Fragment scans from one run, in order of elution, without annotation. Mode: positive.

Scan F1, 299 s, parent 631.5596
<pre>
> (97.1030 15%)
> (123.0760 15%)
> (133.0857 13%)
> (141.0327 17%)
> (153.0887 12%)
> (167.0673 14%)
> (169.1215 15%)
> (174.1032 14%)
> (177.0905 12%)
> (180.0871 16%)
> (241.1487 12%)
> (250.2630 15%)
> (257.1371 15%)
> (260.3283 16%)
> (262.2499 17%)
> (269.1415 15%)
> (272.1804 20%)
> (273.1454 14%)
> (280.2601 46%)
> (281.2656 13%)
> (289.1537 12%)
> (298.2712 13%)
> (299.2742 14%)
> (313.0930 15%)
> (316.0336 13%)
> (316.2859 100%)
> (317.2897 23%)
> (318.1292 15%)
> (319.2897 15%)
> (338.2710 17%)
> (433.2236 13%)
> (458.2610 13%)
> (589.0848 16%)
> (593.1787 19%)
> (628.3384 13%)
> (629.2809 12%)
</pre>

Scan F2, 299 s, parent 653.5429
<pre>
> (89.0554 18%)
> (95.0473 13%)
> (157.1068 18%)
> (198.1247 17%)
> (210.1175 9%)
> (227.1033 11%)
> (227.1303 36%)
> (227.1602 15%)
> (230.0035 14%)
> (243.1750 10%)
> (280.2516 15%)
> (290.1754 12%)
> (297.2173 14%)
> (316.2775 8%)
> (322.1806 17%)
> (323.8062 12%)
> (334.1797 15%)
> (337.1115 9%)
> (338.2645 100%)
> (339.2723 18%)
> (340.2762 13%)
> (355.2000 9%)
> (359.2692 9%)
> (389.2335 16%)
> (391.2953 11%)
> (429.2440 10%)
> (526.3092 14%)
> (537.3716 17%)
> (554.8151 9%)
> (558.2668 9%)
> (577.3803 14%)
> (617.3951 16%)
> (632.0497 11%)
> (651.3465 20%)
> (651.3922 9%)
> (651.4835 9%)
</pre>

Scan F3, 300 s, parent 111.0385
<pre>
> (79.0186 57%)
> (87.0044 100%)
> (88.0322 40%)
> (91.0247 57%)
> (96.0052 23%)
> (97.0305 66%)
> (99.0124 52%)
> (100.0298 50%)
> (106.0158 18%)
> (106.0343 59%)
</pre>

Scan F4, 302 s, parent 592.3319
<pre>
> (95.0492 22%)
> (109.1030 21%)
> (135.0790 19%)
> (143.1320 19%)
> (152.1186 21%)
> (163.1107 20%)
> (170.1051 24%)
> (181.1182 22%)
> (197.1343 24%)
> (206.1196 24%)
> (210.1490 21%)
> (227.1275 100%)
> (229.1388 19%)
> (245.1374 40%)
> (291.1581 21%)
> (347.0345 20%)
> (356.8501 18%)
> (369.1958 21%)
> (387.2070 32%)
> (388.2138 21%)
> (395.1266 21%)
> (396.1033 25%)
> (407.3070 18%)
> (415.2387 22%)
> (420.2753 24%)
> (422.8549 19%)
> (436.1992 19%)
> (437.2420 20%)
> (438.2527 18%)
> (439.2650 19%)
> (555.3611 19%)
> (557.2890 51%)
> (559.3256 19%)
> (573.3505 21%)
> (575.3295 32%)
> (592.3360 23%)
</pre>

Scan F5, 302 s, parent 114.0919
<pre>
> (88.9522 6%)
> (114.0926 100%)
</pre>

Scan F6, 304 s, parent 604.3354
<pre>
> (125.0955 32%)
> (139.1152 35%)
> (153.0887 43%)
> (163.1108 31%)
> (209.1475 31%)
> (213.1076 37%)
> (225.2437 29%)
> (227.1250 71%)
> (228.1260 33%)
> (232.1762 33%)
> (273.2998 38%)
> (277.1421 31%)
> (295.1508 31%)
> (305.2250 34%)
> (309.2076 42%)
> (317.1583 30%)
> (325.1346 35%)
> (339.1732 33%)
> (347.2237 35%)
> (369.2003 33%)
> (395.2059 30%)
> (400.2051 32%)
> (403.2971 42%)
> (411.2284 39%)
> (413.2061 36%)
> (416.2505 42%)
> (419.1962 31%)
> (433.0829 37%)
> (509.2873 30%)
> (519.2774 29%)
> (568.3210 31%)
> (569.2926 100%)
> (570.3110 53%)
> (571.2963 38%)
> (587.2767 33%)
> (601.3259 36%)
</pre>

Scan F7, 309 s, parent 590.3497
<pre>
> (81.0693 34%)
> (125.0956 79%)
> (135.0792 35%)
> (185.1350 43%)
> (187.0961 36%)
> (195.1004 35%)
> (205.0994 48%)
> (212.1570 39%)
> (227.1341 38%)
> (229.1452 40%)
> (243.1225 35%)
> (261.2626 39%)
> (293.1803 33%)
> (295.1886 31%)
> (296.0773 36%)
> (314.1952 45%)
> (329.1801 36%)
> (352.2130 37%)
> (369.2279 39%)
> (385.2249 79%)
> (389.2220 37%)
> (393.1183 32%)
> (413.2077 37%)
> (414.2456 33%)
> (415.2416 39%)
> (417.2249 48%)
> (424.2915 43%)
> (437.2052 36%)
> (453.1899 35%)
> (500.3146 35%)
> (542.3465 31%)
> (543.3330 32%)
> (545.1464 42%)
> (555.3113 100%)
> (556.3237 32%)
> (577.2946 33%)
</pre>

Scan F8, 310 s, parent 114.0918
<pre>
> (75.4911 5%)
> (82.5364 26%)
> (94.0461 24%)
> (103.5072 16%)
> (114.0934 100%)
</pre>

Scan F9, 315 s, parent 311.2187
<pre>
> (82.9450 42%)
> (93.0750 46%)
> (113.9620 5%)
> (121.1078 27%)
> (125.0555 44%)
> (134.9682 40%)
> (178.0812 47%)
> (195.1808 42%)
> (208.9808 36%)
> (210.0224 18%)
> (240.0756 17%)
> (263.0778 48%)
> (270.7326 10%)
> (289.0691 25%)
> (293.2243 39%)
> (294.1782 29%)
> (294.2805 48%)
> (295.1883 51%)
> (297.2412 21%)
> (309.2007 36%)
> (311.2199 100%)
</pre>

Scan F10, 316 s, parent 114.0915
<pre>
> (113.0746 17%)
> (114.0915 100%)
</pre>

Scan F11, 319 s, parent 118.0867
<pre>
> (118.0868 100%)
</pre>

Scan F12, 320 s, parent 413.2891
<pre>
> (90.9792 23%)
> (93.0712 22%)
> (107.0840 22%)
> (119.0851 100%)
> (119.1101 21%)
> (129.0620 32%)
> (135.0824 21%)
> (161.1139 12%)
> (163.1160 19%)
> (174.1295 26%)
> (177.0906 18%)
> (201.0399 19%)
> (201.1188 17%)
> (230.9936 17%)
> (249.1134 20%)
> (269.0672 15%)
> (284.9672 23%)
> (294.1819 25%)
> (299.0573 16%)
> (324.2787 21%)
> (333.1304 22%)
> (343.2495 14%)
> (349.1157 15%)
> (351.2175 7%)
> (351.7430 16%)
> (375.2617 17%)
> (388.2343 20%)
> (411.1642 15%)
> (411.2166 14%)
> (413.2836 47%)
</pre>

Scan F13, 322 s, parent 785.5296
<pre>
> (268.2635 100%)
> (269.2663 13%)
> (371.3272 46%)
> (372.3285 9%)
</pre>

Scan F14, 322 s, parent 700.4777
<pre>
> (119.0873 13%)
> (203.0715 13%)
> (243.0944 13%)
> (246.8124 14%)
> (250.2520 12%)
> (257.1593 13%)
> (260.9798 16%)
> (263.1230 12%)
> (268.2643 100%)
> (268.2956 15%)
> (269.2618 25%)
> (277.2280 12%)
> (286.2740 51%)
> (287.2880 13%)
> (290.2732 14%)
> (303.2209 13%)
> (306.0000 13%)
> (313.2056 17%)
> (316.2986 13%)
> (320.2068 12%)
> (327.2674 13%)
> (361.2426 11%)
> (363.2213 13%)
> (363.4221 13%)
> (364.0895 12%)
> (373.1848 16%)
> (390.8078 13%)
> (393.3077 42%)
> (403.2532 14%)
> (423.4482 15%)
> (425.9718 11%)
> (455.2402 11%)
> (459.2104 15%)
> (617.3427 12%)
> (698.4547 13%)
> (700.4710 21%)
</pre>

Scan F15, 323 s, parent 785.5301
<pre>
> (99.0026 22%)
> (116.9675 12%)
> (126.0579 15%)
> (193.0840 15%)
> (211.2082 14%)
> (259.0533 18%)
> (268.2628 100%)
> (269.2678 18%)
> (293.2516 20%)
> (320.2566 12%)
> (334.2160 14%)
> (335.2198 14%)
> (371.3246 66%)
> (372.3322 22%)
> (393.3045 22%)
> (395.3285 14%)
> (413.8409 14%)
> (427.2776 15%)
> (431.1779 14%)
> (435.2535 14%)
> (435.3157 14%)
> (437.1930 75%)
> (438.1933 61%)
> (439.1957 15%)
> (439.2316 13%)
> (448.3990 12%)
> (465.1852 12%)
> (469.1167 16%)
> (497.1356 14%)
> (533.1310 12%)
> (541.3466 15%)
> (632.8297 14%)
> (698.2603 12%)
> (712.3777 19%)
> (752.8806 15%)
> (783.4375 15%)
</pre>

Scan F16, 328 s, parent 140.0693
<pre>
> (97.0638 44%)
> (108.0023 59%)
> (120.9810 53%)
> (140.0724 100%)
</pre>

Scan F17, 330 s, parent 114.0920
<pre>
> (111.0166 17%)
> (114.0919 100%)
</pre>

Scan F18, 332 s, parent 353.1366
<pre>
> (123.0781 21%)
> (213.1453 31%)
> (224.9513 24%)
> (227.1062 23%)
> (238.9556 24%)
> (247.1591 35%)
> (261.2238 18%)
> (280.2715 32%)
> (294.9595 27%)
> (295.2634 19%)
> (300.9887 27%)
> (335.1396 31%)
> (351.2060 23%)
> (353.1361 100%)
</pre>

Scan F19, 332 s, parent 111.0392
<pre>
> (79.0168 53%)
> (81.0692 86%)
> (84.9595 58%)
> (87.0049 94%)
> (88.0291 100%)
> (99.0164 86%)
</pre>

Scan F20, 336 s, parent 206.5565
<pre>
> (104.9134 25%)
> (105.0339 62%)
> (106.0363 7%)
> (178.9943 16%)
> (190.1533 19%)
> (195.0477 100%)
> (195.9620 12%)
> (197.0090 27%)
> (200.9806 22%)
> (202.9639 15%)
> (204.0533 61%)
</pre>

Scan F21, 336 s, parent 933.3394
<pre>
> (179.0402 7%)
> (197.0097 13%)
> (205.0081 7%)
> (227.1272 8%)
> (234.2376 7%)
> (239.1954 13%)
> (250.0460 8%)
> (274.0233 8%)
> (316.1939 8%)
> (327.0563 11%)
> (329.0428 8%)
> (332.1462 7%)
> (337.1031 25%)
> (345.0649 7%)
> (371.0774 11%)
> (373.1349 7%)
> (392.0821 8%)
> (453.1853 9%)
> (468.9703 9%)
> (469.0496 19%)
> (470.0471 8%)
> (472.0491 8%)
> (497.1843 9%)
> (526.5143 8%)
> (619.2230 100%)
> (619.3744 9%)
> (620.2271 17%)
> (621.2335 21%)
> (622.2272 14%)
> (623.1005 8%)
> (637.2311 24%)
> (639.2286 11%)
> (649.2424 19%)
> (650.2419 9%)
> (651.2235 8%)
> (933.3386 10%)
</pre>

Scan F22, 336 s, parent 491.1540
<pre>
> (105.0336 58%)
> (106.0404 38%)
> (109.0606 35%)
> (112.1190 28%)
> (149.0584 64%)
> (160.9888 34%)
> (177.1063 31%)
> (178.9976 31%)
> (186.1341 24%)
> (197.0093 34%)
> (222.1011 27%)
> (253.1772 32%)
> (255.1390 36%)
> (267.0591 34%)
> (285.0672 41%)
> (296.9328 22%)
> (319.0504 36%)
> (323.2698 19%)
> (334.0950 100%)
> (335.0961 91%)
> (335.2234 29%)
> (337.8894 33%)
> (346.0689 18%)
> (371.0871 20%)
> (372.0744 36%)
> (389.0856 33%)
> (389.1393 28%)
> (391.1852 20%)
> (407.0546 29%)
> (439.2774 18%)
> (453.3377 25%)
> (454.2905 17%)
> (456.3139 40%)
> (471.3453 23%)
> (473.0560 26%)
> (475.1104 25%)
</pre>

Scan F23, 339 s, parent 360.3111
<pre>
> (97.0991 40%)
> (105.0337 36%)
> (114.0895 32%)
> (132.1032 83%)
> (137.0573 36%)
> (149.0586 47%)
> (150.0638 28%)
> (150.1149 43%)
> (157.1169 18%)
> (158.9687 31%)
> (163.0787 86%)
> (165.1178 36%)
> (173.1289 38%)
> (203.1289 43%)
> (217.1402 33%)
> (223.2108 42%)
> (255.2347 100%)
> (256.2327 30%)
> (265.7125 54%)
> (269.2597 16%)
> (277.2183 21%)
> (278.2586 37%)
> (280.9345 42%)
> (292.2008 37%)
> (305.2427 15%)
> (325.2031 39%)
> (334.9654 43%)
> (340.1518 32%)
> (341.1256 98%)
> (358.2566 23%)
> (360.3158 80%)
</pre>

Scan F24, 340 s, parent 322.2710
<pre>
> (87.1169 16%)
> (115.0725 16%)
> (117.0191 9%)
> (155.0108 10%)
> (159.1190 13%)
> (177.1646 11%)
> (194.1601 21%)
> (209.1504 15%)
> (211.0926 23%)
> (225.1483 11%)
> (261.0954 9%)
> (263.1811 14%)
> (280.9643 18%)
> (282.0650 11%)
> (289.1029 15%)
> (307.2058 15%)
> (322.2749 100%)
</pre>

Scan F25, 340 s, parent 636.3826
<pre>
> (107.0870 45%)
> (161.0936 29%)
> (167.1007 24%)
> (183.0982 23%)
> (215.1410 26%)
> (250.1215 22%)
> (253.1361 27%)
> (264.2109 33%)
> (271.1777 24%)
> (277.1784 26%)
> (291.0634 25%)
> (315.1966 26%)
> (319.0446 24%)
> (328.9058 26%)
> (336.2252 25%)
> (337.1036 100%)
> (338.1270 24%)
> (339.2831 28%)
> (340.0195 22%)
> (340.1148 33%)
> (346.9423 23%)
> (374.2379 22%)
> (405.2438 24%)
> (411.2285 29%)
> (429.2605 39%)
> (437.2756 33%)
> (475.3288 34%)
> (541.2079 31%)
> (554.3563 32%)
> (564.3708 39%)
> (589.2055 25%)
> (599.3193 26%)
> (600.3076 27%)
> (622.4457 30%)
> (634.3608 30%)
> (634.4310 22%)
</pre>

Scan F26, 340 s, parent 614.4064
<pre>
> (105.0825 36%)
> (106.0814 82%)
> (125.0955 41%)
> (145.1010 50%)
> (189.1049 40%)
> (209.1159 35%)
> (223.1066 48%)
> (227.1243 42%)
> (233.0798 58%)
> (234.0733 38%)
> (234.1372 51%)
> (237.1828 48%)
> (243.1440 52%)
> (282.1418 46%)
> (282.2793 51%)
> (283.2859 58%)
> (284.9335 43%)
> (300.2896 95%)
> (301.2965 100%)
> (309.1273 39%)
> (319.0305 36%)
> (319.2258 48%)
> (321.9202 47%)
> (325.1598 44%)
> (337.1006 62%)
> (374.2494 43%)
> (399.0805 43%)
> (409.1590 43%)
> (433.8114 47%)
> (442.3034 47%)
> (466.2106 36%)
> (480.1083 38%)
> (577.3755 36%)
> (578.3408 51%)
> (611.3449 44%)
> (612.4153 48%)
</pre>

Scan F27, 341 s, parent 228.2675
<pre>
> (90.9792 16%)
> (113.0978 15%)
> (205.9257 10%)
> (211.1677 17%)
> (228.2693 100%)
</pre>

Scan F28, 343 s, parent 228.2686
<pre>
> (99.9880 46%)
> (149.0523 32%)
> (151.1102 26%)
> (189.1131 30%)
> (193.0840 9%)
> (199.1108 28%)
> (209.1510 35%)
> (228.2721 100%)
</pre>

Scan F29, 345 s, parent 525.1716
<pre>
> (119.0905 32%)
> (129.0551 25%)
> (132.0625 20%)
> (167.1032 15%)
> (173.1628 17%)
> (206.0883 15%)
> (285.1919 17%)
> (288.9271 21%)
> (294.1100 15%)
> (295.1849 18%)
> (317.1654 14%)
> (331.1954 16%)
> (337.0968 16%)
> (349.0931 21%)
> (373.2232 24%)
> (376.2209 18%)
> (379.2655 15%)
> (390.7881 13%)
> (392.1844 19%)
> (403.1454 18%)
> (419.1840 22%)
> (428.2684 15%)
> (460.8775 15%)
> (463.1977 12%)
> (473.3500 24%)
> (477.7762 17%)
> (487.3486 14%)
> (491.3404 13%)
> (504.2259 13%)
> (505.3068 15%)
> (507.3062 17%)
> (522.1080 16%)
> (522.3079 20%)
> (523.2981 17%)
> (523.3533 16%)
> (525.1739 100%)
</pre>

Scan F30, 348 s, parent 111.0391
<pre>
> (79.0150 52%)
> (88.0247 99%)
> (96.0090 100%)
> (99.0134 87%)
</pre>

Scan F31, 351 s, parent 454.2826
<pre>
> (81.0370 35%)
> (154.9514 23%)
> (179.1067 23%)
> (179.1440 34%)
> (186.1233 33%)
> (196.7922 8%)
> (205.0850 37%)
> (216.1394 34%)
> (229.1481 16%)
> (239.0910 31%)
> (241.1827 26%)
> (244.0904 19%)
> (244.9888 30%)
> (255.1168 34%)
> (255.2293 97%)
> (256.2395 30%)
> (273.0305 21%)
> (282.2754 33%)
> (282.3355 44%)
> (283.1544 27%)
> (295.2192 19%)
> (300.9199 22%)
> (301.1475 29%)
> (321.1680 20%)
> (325.1204 25%)
> (355.2150 25%)
> (374.3379 31%)
> (380.1566 37%)
> (385.2473 21%)
> (401.2598 19%)
> (413.2022 21%)
> (425.1681 29%)
> (437.1177 22%)
> (438.2864 25%)
> (440.2697 25%)
> (454.2856 100%)
</pre>

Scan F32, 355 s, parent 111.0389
<pre>
> (87.0056 100%)
> (88.0229 73%)
> (99.0184 66%)
> (111.0397 47%)
</pre>

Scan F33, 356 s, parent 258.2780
<pre>
> (117.0944 31%)
> (184.0760 23%)
> (192.0221 31%)
> (213.0004 36%)
> (214.1188 35%)
> (217.0347 29%)
> (225.1901 19%)
> (232.9980 47%)
> (237.1615 43%)
> (240.1496 33%)
> (258.2784 100%)
</pre>

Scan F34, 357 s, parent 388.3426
<pre>
> (93.0673 30%)
> (137.0967 11%)
> (179.1813 25%)
> (181.1184 14%)
> (199.1137 23%)
> (229.1391 19%)
> (233.1527 19%)
> (237.9244 26%)
> (262.9232 28%)
> (269.2441 100%)
> (269.2889 27%)
> (270.0299 11%)
> (270.2471 40%)
> (271.0010 7%)
> (271.9902 17%)
> (289.1368 18%)
> (297.2345 29%)
> (369.2819 24%)
> (386.0984 22%)
> (386.1843 15%)
> (386.2742 15%)
> (386.3250 6%)
> (388.3401 81%)
</pre>

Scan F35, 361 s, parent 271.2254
<pre>
> (81.0745 47%)
> (133.9170 23%)
> (145.0673 34%)
> (193.1971 31%)
> (194.1737 12%)
> (201.8606 45%)
> (208.0390 32%)
> (217.1974 81%)
> (218.1986 39%)
> (225.8346 30%)
> (230.9690 30%)
> (234.9194 13%)
> (235.2094 62%)
> (252.9682 25%)
> (253.2069 41%)
> (271.2231 100%)
</pre>

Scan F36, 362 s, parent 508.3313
<pre>
> (87.0482 100%)
> (125.0621 88%)
> (133.0856 88%)
> (140.0811 100%)
> (151.0759 75%)
> (169.2015 55%)
> (175.1145 60%)
> (233.2467 63%)
> (287.1996 90%)
> (317.2149 62%)
> (319.0871 93%)
> (325.2744 75%)
> (329.2590 63%)
> (331.2171 75%)
> (424.3648 58%)
> (427.2691 63%)
> (427.2979 73%)
> (429.3180 60%)
> (435.3155 62%)
> (438.8148 72%)
> (447.2671 57%)
> (447.3008 93%)
> (448.2473 80%)
> (450.0083 62%)
> (452.3307 67%)
> (454.9346 60%)
> (461.1207 65%)
> (465.2965 68%)
> (470.3228 43%)
> (473.3210 85%)
> (478.1281 77%)
> (481.2412 75%)
> (488.1563 68%)
> (499.5051 68%)
> (506.2500 48%)
> (508.3259 78%)
</pre>

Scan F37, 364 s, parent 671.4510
<pre>
> (107.0520 73%)
> (216.1482 38%)
> (226.1337 45%)
> (227.1872 60%)
> (232.8857 35%)
> (241.1055 48%)
> (247.1686 34%)
> (248.1666 56%)
> (259.0917 44%)
> (263.1392 41%)
> (290.1145 41%)
> (295.0211 34%)
> (302.9683 58%)
> (337.1115 33%)
> (344.2150 35%)
> (353.2171 36%)
> (357.1451 37%)
> (359.1411 34%)
> (363.2782 51%)
> (432.2105 42%)
> (437.3130 37%)
> (471.2246 34%)
> (477.3637 59%)
> (482.2974 33%)
> (497.3218 52%)
> (508.1396 34%)
> (513.2835 39%)
> (614.1511 33%)
> (619.4537 34%)
> (621.3870 47%)
> (635.3777 45%)
> (636.4354 33%)
> (639.3727 47%)
> (655.4238 49%)
> (655.8494 47%)
> (671.4553 100%)
</pre>

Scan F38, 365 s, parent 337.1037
<pre>
> (163.1439 31%)
> (181.8522 19%)
> (196.1235 46%)
> (212.2409 35%)
> (233.1042 30%)
> (237.1063 41%)
> (257.2200 27%)
> (309.1623 22%)
> (319.1725 33%)
> (337.1061 100%)
</pre>

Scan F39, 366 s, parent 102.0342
<pre>
> (79.0186 41%)
> (84.9614 59%)
> (88.0226 100%)
> (97.0302 62%)
</pre>

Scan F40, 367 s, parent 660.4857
<pre>
> (120.9876 43%)
> (135.1115 28%)
> (140.0711 34%)
> (155.1396 28%)
> (169.0982 30%)
> (201.1244 39%)
> (203.0971 34%)
> (207.0913 34%)
> (267.1661 37%)
> (287.1761 38%)
> (292.1463 32%)
> (295.1851 30%)
> (317.3284 31%)
> (338.2513 29%)
> (344.2925 28%)
> (353.1909 30%)
> (354.2079 35%)
> (365.1381 43%)
> (366.1352 28%)
> (412.2653 36%)
> (427.0804 29%)
> (429.2606 28%)
> (454.8289 36%)
> (469.2761 34%)
> (481.2677 34%)
> (521.3045 28%)
> (557.0886 30%)
> (568.8474 38%)
> (583.1124 30%)
> (597.3986 30%)
> (605.4182 28%)
> (607.4498 31%)
> (640.4087 42%)
> (657.4155 30%)
> (658.3924 38%)
> (660.4870 100%)
</pre>

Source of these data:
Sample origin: Homo sapiens
Mass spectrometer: maXis
Study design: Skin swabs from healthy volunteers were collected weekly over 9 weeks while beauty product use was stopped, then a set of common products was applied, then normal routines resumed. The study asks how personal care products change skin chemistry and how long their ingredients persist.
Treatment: common beauty products applied
Material: skin swab, Foot
Time: week 6.5
Method: C18 positive ESI, maXis Q-TOF
Clinical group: healthy
Study: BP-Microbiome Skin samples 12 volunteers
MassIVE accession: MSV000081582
